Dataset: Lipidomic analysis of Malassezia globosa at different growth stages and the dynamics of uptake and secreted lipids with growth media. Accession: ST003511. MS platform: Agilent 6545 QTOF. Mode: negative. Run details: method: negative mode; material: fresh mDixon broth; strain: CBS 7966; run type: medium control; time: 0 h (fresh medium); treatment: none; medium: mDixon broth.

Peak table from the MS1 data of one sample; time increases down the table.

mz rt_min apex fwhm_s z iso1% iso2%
535.100 8.84 1.3e3 2 1 50 -
381.338 8.84 1.2e3 5 - - -
684.521 8.84 1.1e3 4 1 67 -
489.321 8.85 1.5e3 5 - - -
459.327 8.85 1.4e3 7 - - -
594.484 8.85 1.2e3 8 - - -
297.048 8.85 1.1e3 4 - - -
165.041 8.86 3.4e3 4 - - -
239.060 8.86 1.7e3 5 - - -
445.318 8.86 1.3e3 6 - - -
311.170 8.86 2.6e3 5 1 15 -
313.080 8.86 1.6e3 5 - - -
416.326 8.86 1.5e3 4 - - -
223.029 8.87 2.0e3 5 - - -
293.179 8.87 1.8e3 7 - - -
417.324 8.88 2.6e3 6 - - -
461.332 8.88 1.1e3 5 - - -
415.323 8.88 1.1e3 8 - - -
104.021 8.90 1.1e3 2 - - -
116.025 8.91 1.3e3 7 - - -
516.324 8.92 1.6e3 7 - - -
489.314 8.92 1.2e3 2 - - -
115.921 8.94 1.9e3 7 - - -
234.026 8.94 1.3e3 7 - - -
132.868 8.96 3.0e3 24 - - -
123.902 8.96 1.7e3 5 - - -
231.013 8.96 1.1e3 7 - - -
221.024 8.97 1.2e3 6 - - -
247.025 8.97 1.4e3 2 - - -
261.042 8.97 1.1e3 5 - - -
671.528 8.99 1.8e3 4 1 41 -
134.865 9.00 2.5e3 24 - - -
743.140 9.01 1.2e3 4 - - -
182.988 9.02 2.1e3 5 - - -
191.016 9.02 1.4e3 11 - - -
744.140 9.02 1.1e3 4 - - -
107.025 9.03 1.3e3 3 - - -
207.011 9.03 1.1e3 3 - - -
146.012 9.08 1.9e3 7 - - -
105.017 9.11 1.6e3 3 - - -
312.300 9.12 1.1e3 2 - - -
489.315 9.13 1.3e3 21 - - -
643.496 9.14 1.2e3 3 1 38 -
245.030 9.18 1.0e3 9 - - -
136.863 9.19 1.1e3 2 - - -
207.011 9.19 1.1e3 4 - - -
429.286 9.21 1.7e3 7 - - -
191.016 9.21 1.6e3 4 - - -
201.023 9.22 2.5e3 20 - - -
148.008 9.22 1.1e3 10 - - -
173.011 9.26 1.1e3 3 - - -
811.184 9.28 2.0e3 3 1 69 51
782.174 9.28 1.9e3 4 - - -
230.014 9.28 1.1e3 5 - - -
713.184 9.29 1.2e3 5 1 68 64
161.004 9.32 1.3e3 5 - - -
218.929 9.32 1.2e3 10 - - -
669.512 9.35 2.2e3 4 1 50 -
247.027 9.37 1.7e3 3 - - -
246.027 9.37 1.5e3 8 - - -
177.001 9.37 1.4e3 4 - - -
177.016 9.38 1.2e3 5 - - -
220.027 9.40 1.1e3 11 - - -
221.025 9.41 1.2e3 2 - - -
143.901 9.41 1.8e3 13 - - -
234.026 9.42 1.4e3 8 - - -
231.013 9.44 1.2e3 3 - - -
132.013 9.44 1.5e3 9 - - -
457.298 9.45 1.1e3 8 - - -
139.007 9.49 1.3e3 2 - - -
219.028 9.49 1.4e3 10 - - -
109.041 9.49 1.2e3 3 - - -
160.008 9.49 1.1e3 9 - - -
489.315 9.50 1.1e3 12 - - -
105.017 9.53 1.6e3 6 - - -
530.321 9.53 1.3e3 4 - - -
206.014 9.53 1.1e3 10 - - -
128.999 9.57 1.2e3 18 - - -
174.024 9.58 1.6e3 11 - - -
983.993 9.58 1.0e3 9 - - -
686.539 9.59 2.4e3 4 1 57 29
249.022 9.60 1.7e3 12 - - -
190.019 9.60 1.7e3 5 - - -
239.060 9.67 1.6e3 5 - - -
165.041 9.68 1.3e3 5 - - -
172.830 9.68 1.7e3 2 - - -
871.186 9.68 1.1e3 5 - - -
146.012 9.70 1.6e3 10 - - -
136.863 9.70 1.2e3 4 - - -
156.014 9.71 1.2e3 11 - - -
712.554 9.73 2.2e3 4 1 52 22
159.024 9.73 1.1e3 5 - - -
955.971 9.75 1.9e3 13 - - -
182.988 9.77 1.7e3 8 - - -
220.028 9.77 1.1e3 28 - - -
191.016 9.79 1.5e3 12 - - -
207.012 9.79 1.1e3 7 - - -
451.294 9.80 1.2e3 23 - - -
173.011 9.82 1.1e3 4 - - -
231.012 9.82 1.2e3 8 - - -
